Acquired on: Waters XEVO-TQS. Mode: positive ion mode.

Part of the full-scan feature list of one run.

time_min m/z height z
7.54 393.821 5.9e7 -
7.57 412.539 1.3e8 -
7.57 412.476 1.3e8 -
7.57 412.602 1.3e8 -
7.57 412.665 1.3e8 -
7.57 332.623 1.3e8 -
7.57 411.656 1.3e8 -
7.57 413.295 1.3e8 2
7.57 413.232 1.3e8 2
7.57 413.106 1.3e8 2
7.57 331.867 1.3e8 -
7.57 331.930 1.3e8 -
7.57 412.980 1.3e8 -
7.57 412.728 1.3e8 -
7.57 413.421 1.3e8 2
7.57 413.484 1.1e8 2
7.57 411.593 1.1e8 -
7.57 394.073 6.6e7 2
7.57 394.010 6.5e7 2
7.57 393.947 6.4e7 -
7.57 394.325 6.3e7 2
7.57 394.388 6.3e7 2
7.57 393.757 5.9e7 -
7.60 263.922 1.3e8 -
7.60 263.796 1.3e8 -
7.60 263.985 1.3e8 -
7.60 264.300 1.3e8 -
7.60 264.237 1.3e8 -
7.60 264.174 1.3e8 2
7.60 264.111 1.3e8 -
7.60 264.048 1.3e8 -
7.70 263.859 1.3e8 -
7.70 259.321 1.3e8 2
7.70 259.195 1.3e8 2
7.70 259.132 1.3e8 -
7.70 258.754 1.3e8 -
7.70 264.490 1.0e8 2
7.70 319.072 8.1e7 2
7.70 319.135 8.0e7 2
7.70 319.198 7.8e7 2
7.70 319.009 7.5e7 2
7.70 318.946 7.5e7 -
7.70 318.883 7.4e7 -
7.70 319.261 7.3e7 -
7.70 319.324 7.1e7 -
7.70 318.820 7.1e7 -
7.70 318.757 6.5e7 -
7.70 319.387 6.4e7 -
7.70 318.694 6.2e7 -
7.70 264.553 6.1e7 -
7.77 331.867 1.3e8 -
7.80 332.623 1.3e8 -
7.80 332.686 1.3e8 -
7.80 360.606 1.3e8 -
7.80 360.543 1.3e8 -
7.80 360.480 1.3e8 -
7.80 360.669 1.3e8 -
7.80 360.417 1.3e8 -
7.80 360.039 1.3e8 -
7.80 359.976 1.3e8 -
7.80 359.913 1.3e8 -
7.80 360.354 1.3e8 -
7.80 360.291 1.3e8 -
7.80 360.102 1.3e8 -
7.80 360.228 1.3e8 -
7.80 360.165 1.3e8 -
7.80 331.803 1.3e8 -
7.84 332.749 1.3e8 -
7.97 304.450 7.5e7 -
8.01 304.576 6.7e7 -
8.01 303.882 6.3e7 -
8.04 360.732 1.3e8 2
8.04 361.048 8.2e7 -
8.07 332.749 1.3e8 -
8.07 360.669 1.3e8 -
8.07 361.363 9.1e7 2
8.07 361.426 8.7e7 -
8.07 360.985 8.4e7 -
8.07 361.552 8.0e7 -
8.07 361.111 8.0e7 -
8.11 359.850 1.3e8 -
8.11 359.787 1.2e8 -
8.11 361.678 5.7e7 -
8.17 360.922 8.4e7 -
8.21 304.387 7.8e7 -
8.21 304.135 7.8e7 -
8.21 304.072 7.4e7 -
8.21 304.513 7.3e7 -
8.21 304.009 7.1e7 -
8.24 332.875 1.3e8 -
8.27 359.850 1.3e8 -
8.31 333.064 1.3e8 -
8.31 333.001 1.3e8 -
8.34 333.442 1.3e8 -
8.34 332.938 1.3e8 -
8.34 333.127 1.3e8 -
8.34 303.945 6.6e7 -
8.37 333.316 1.3e8 2
8.37 304.198 7.9e7 2
8.41 332.812 1.3e8 -
